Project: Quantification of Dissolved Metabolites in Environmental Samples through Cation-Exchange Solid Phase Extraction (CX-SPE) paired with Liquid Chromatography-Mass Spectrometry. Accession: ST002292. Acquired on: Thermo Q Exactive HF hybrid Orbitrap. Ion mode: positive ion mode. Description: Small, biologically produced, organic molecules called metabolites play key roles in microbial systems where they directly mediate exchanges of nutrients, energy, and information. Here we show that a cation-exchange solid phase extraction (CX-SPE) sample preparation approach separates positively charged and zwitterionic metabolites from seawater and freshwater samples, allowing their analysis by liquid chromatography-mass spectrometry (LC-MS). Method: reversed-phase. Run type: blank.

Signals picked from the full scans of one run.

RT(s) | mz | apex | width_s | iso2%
38 | 113.017 | 1.9e6 | 2 | -
38 | 183.000 | 1.8e6 | 1 | -
38 | 371.085 | 1.7e6 | 1 | -
38 | 100.113 | 1.7e6 | 2 | -
38 | 271.972 | 1.6e6 | 1 | -
38 | 369.928 | 1.5e6 | 2 | -
38 | 188.062 | 1.5e6 | 2 | -
38 | 220.472 | 1.1e6 | 2 | -
38 | 120.024 | 2.7e8 | 2 | -
38 | 176.013 | 1.2e8 | 2 | -
38 | 148.019 | 1.1e8 | 2 | 28
38 | 114.017 | 1.0e8 | 2 | -
38 | 173.030 | 7.3e7 | 2 | 1
38 | 115.016 | 6.2e7 | 2 | -
38 | 116.015 | 4.2e7 | 2 | -
38 | 111.021 | 2.5e7 | 2 | -
38 | 123.041 | 2.5e7 | 2 | -
38 | 102.510 | 2.1e7 | 2 | -
38 | 171.985 | 2.1e7 | 2 | -
38 | 93.504 | 2.0e7 | 2 | -
38 | 167.013 | 1.9e7 | 2 | -
38 | 184.945 | 1.8e7 | 2 | -
38 | 212.932 | 1.4e7 | 2 | -
38 | 255.938 | 1.4e7 | 2 | -
38 | 173.982 | 1.2e7 | 2 | -
38 | 94.503 | 1.1e7 | 2 | -
38 | 112.018 | 1.0e7 | 2 | -
38 | 115.516 | 9.9e6 | 2 | -
38 | 257.934 | 9.0e6 | 2 | -
38 | 114.519 | 8.1e6 | 2 | -
38 | 196.962 | 7.0e6 | 2 | -
38 | 283.932 | 6.5e6 | 2 | -
38 | 139.018 | 5.7e6 | 2 | -
38 | 277.899 | 5.0e6 | 2 | -
38 | 237.988 | 4.5e6 | 2 | -
38 | 215.993 | 4.1e6 | 2 | -
38 | 116.517 | 4.1e6 | 2 | -
38 | 125.038 | 4.0e6 | 2 | -
38 | 111.039 | 3.8e6 | 2 | -
38 | 151.005 | 3.8e6 | 2 | -
38 | 285.929 | 3.6e6 | 2 | -
38 | 222.533 | 3.5e6 | 1 | -
38 | 184.986 | 3.1e6 | 1 | -
38 | 196.976 | 2.4e6 | 1 | -
38 | 330.942 | 2.2e6 | 2 | -
38 | 217.007 | 2.2e6 | 2 | -
38 | 129.041 | 2.2e6 | 2 | -
38 | 287.928 | 2.1e6 | 2 | -
38 | 111.522 | 2.1e6 | 2 | -
38 | 325.962 | 1.7e6 | 2 | -
38 | 364.878 | 1.6e6 | 2 | -
38 | 353.957 | 1.5e6 | 2 | -
38 | 180.073 | 1.3e6 | 2 | -
38 | 233.009 | 1.1e6 | 1 | -
38 | 182.985 | 1.1e6 | 2 | -
38 | 272.997 | 1.1e6 | 1 | -
38 | 213.983 | 1.0e6 | 2 | -
38 | 236.977 | 9.4e5 | 1 | -
38 | 379.844 | 9.0e5 | 2 | -
38 | 381.841 | 8.9e5 | 2 | -
38 | 112.520 | 8.4e5 | 2 | -
38 | 132.531 | 7.6e5 | 2 | -
38 | 180.951 | 1.7e8 | 2 | 93
38 | 190.979 | 1.4e8 | 2 | -
38 | 192.976 | 8.4e7 | 2 | -
38 | 139.924 | 7.4e7 | 2 | 82
38 | 149.953 | 5.5e7 | 1 | -
38 | 194.975 | 5.5e7 | 2 | -
38 | 151.950 | 3.4e7 | 1 | 60
38 | 143.920 | 2.5e7 | 2 | -
38 | 186.943 | 2.1e7 | 2 | -
38 | 122.019 | 2.0e7 | 1 | -
38 | 221.977 | 1.7e7 | 2 | -
38 | 151.035 | 1.5e7 | 2 | 16
38 | 223.974 | 1.4e7 | 2 | -
38 | 174.957 | 1.3e7 | 1 | -
38 | 167.963 | 1.3e7 | 1 | -
38 | 125.986 | 1.3e7 | 2 | -
38 | 143.918 | 1.2e7 | 2 | -
38 | 105.963 | 1.2e7 | 2 | -
38 | 273.904 | 1.1e7 | 2 | -
38 | 275.901 | 1.1e7 | 2 | -
38 | 145.917 | 8.0e6 | 2 | -
38 | 169.960 | 7.2e6 | 1 | 70
38 | 156.991 | 7.1e6 | 2 | -
38 | 107.960 | 7.0e6 | 2 | 79
38 | 224.957 | 6.9e6 | 2 | -
38 | 110.020 | 6.4e6 | 2 | -
38 | 225.973 | 5.6e6 | 2 | -
38 | 245.909 | 5.6e6 | 2 | -
38 | 164.067 | 5.2e6 | 2 | -
38 | 247.906 | 4.6e6 | 2 | -
38 | 130.492 | 4.4e6 | 2 | -
38 | 232.895 | 4.4e6 | 2 | -
38 | 185.946 | 4.3e6 | 1 | -
38 | 161.930 | 4.2e6 | 2 | -
38 | 141.984 | 4.1e6 | 2 | -
38 | 176.952 | 3.9e6 | 2 | -
38 | 99.513 | 3.5e6 | 2 | -
38 | 154.990 | 3.2e6 | 2 | -
38 | 90.526 | 3.0e6 | 2 | -
38 | 141.051 | 2.5e6 | 1 | -
38 | 117.960 | 2.4e6 | 1 | -
38 | 90.507 | 2.1e6 | 2 | -
38 | 97.008 | 2.1e6 | 1 | -
38 | 128.019 | 2.0e6 | 2 | -
38 | 133.930 | 1.9e6 | 1 | -
38 | 109.979 | 1.8e6 | 1 | -
38 | 249.905 | 1.8e6 | 1 | -
38 | 346.901 | 1.7e6 | 1 | -
38 | 161.929 | 1.6e6 | 2 | -
38 | 292.848 | 1.6e6 | 1 | -
38 | 245.927 | 1.5e6 | 1 | -
38 | 343.929 | 1.5e6 | 2 | -
38 | 183.945 | 1.4e6 | 1 | -
38 | 292.918 | 1.3e6 | 1 | -
38 | 163.927 | 1.3e6 | 1 | -
38 | 204.901 | 1.2e6 | 1 | -
38 | 182.902 | 1.2e6 | 1 | -
38 | 317.091 | 1.1e6 | 1 | -
38 | 192.062 | 1.1e6 | 2 | -
38 | 294.845 | 1.1e6 | 1 | -
38 | 227.943 | 1.1e6 | 1 | -
38 | 263.875 | 1.1e6 | 1 | -
38 | 233.967 | 1.0e6 | 1 | -
38 | 131.930 | 9.4e5 | 2 | -
38 | 214.972 | 9.2e5 | 1 | -
38 | 98.512 | 9.1e5 | 2 | -
38 | 563.317 | 9.0e5 | 2 | -
38 | 109.522 | 8.7e5 | 2 | -
38 | 353.846 | 8.6e5 | 1 | -
38 | 259.930 | 8.5e5 | 1 | -
38 | 163.046 | 6.2e5 | 1 | -
38 | 202.948 | 5.3e5 | 1 | -
39 | 144.982 | 1.7e7 | 1 | -
39 | 159.932 | 1.2e7 | 2 | -
39 | 189.001 | 9.1e6 | 2 | -
39 | 226.898 | 6.4e6 | 1 | -
39 | 224.900 | 5.8e6 | 1 | -
39 | 233.960 | 5.6e6 | 2 | -
39 | 137.990 | 5.6e6 | 2 | -
39 | 165.985 | 5.4e6 | 2 | -
39 | 178.972 | 4.8e6 | 1 | -
39 | 228.895 | 4.5e6 | 1 | -
39 | 141.006 | 4.4e6 | 2 | -
39 | 255.954 | 3.9e6 | 2 | -
39 | 182.033 | 3.7e6 | 2 | -
39 | 235.957 | 2.4e6 | 2 | -
39 | 227.960 | 2.2e6 | 1 | -
39 | 147.031 | 1.9e6 | 2 | -
39 | 185.872 | 1.8e6 | 1 | -
39 | 167.982 | 1.8e6 | 1 | -
39 | 230.894 | 1.7e6 | 1 | -
39 | 183.874 | 1.7e6 | 1 | -
39 | 184.030 | 1.6e6 | 2 | -
39 | 159.017 | 1.6e6 | 2 | -
39 | 279.896 | 1.5e6 | 2 | -
39 | 187.869 | 1.4e6 | 1 | -
39 | 164.999 | 1.3e6 | 1 | -
39 | 216.925 | 1.3e6 | 1 | -
39 | 232.938 | 1.2e6 | 1 | -
39 | 257.951 | 1.2e6 | 1 | -
39 | 318.812 | 1.1e6 | 1 | -
39 | 326.843 | 1.0e6 | 1 | -
39 | 290.851 | 1.0e6 | 1 | -
39 | 239.984 | 9.6e5 | 1 | -
39 | 267.924 | 9.5e5 | 1 | -
39 | 265.872 | 9.2e5 | 1 | -
39 | 136.022 | 5.5e5 | 10 | -
40 | 93.022 | 3.4e7 | 9 | -
40 | 168.967 | 3.3e6 | 2 | -
40 | 126.983 | 9.6e5 | 7 | -
40 | 128.980 | 6.8e5 | 7 | -
40 | 158.938 | 4.5e5 | 2 | -
40 | 95.019 | 1.2e7 | 9 | -
40 | 324.928 | 5.2e5 | 2 | -
40 | 256.821 | 4.2e5 | 2 | -
40 | 296.933 | 4.0e5 | 2 | -
40 | 140.972 | 6.7e5 | 2 | -
40 | 138.907 | 4.3e5 | 2 | -
41 | 126.895 | 5.4e6 | 2 | -
41 | 124.898 | 5.1e6 | 2 | -
41 | 435.105 | 4.8e5 | 2 | -
41 | 174.011 | 4.1e5 | 2 | -
41 | 122.081 | 7.9e5 | 3 | -
41 | 124.087 | 6.5e5 | 8 | -
41 | 228.804 | 4.8e5 | 2 | -
41 | 377.146 | 3.9e6 | 2 | -
41 | 376.143 | 5.4e5 | 3 | -
42 | 130.047 | 1.1e6 | 3 | -
42 | 372.191 | 2.1e6 | 3 | -
42 | 115.076 | 4.5e5 | 8 | -
42 | 269.125 | 1.4e6 | 2 | -
42 | 169.072 | 5.4e5 | 4 | -
43 | 212.074 | 2.4e6 | 19 | -
43 | 425.127 | 1.2e6 | 4 | -
43 | 204.955 | 5.6e5 | 3 | -
43 | 206.953 | 4.9e5 | 4 | -
43 | 135.066 | 2.4e6 | 3 | -
43 | 240.927 | 2.3e6 | 5 | -
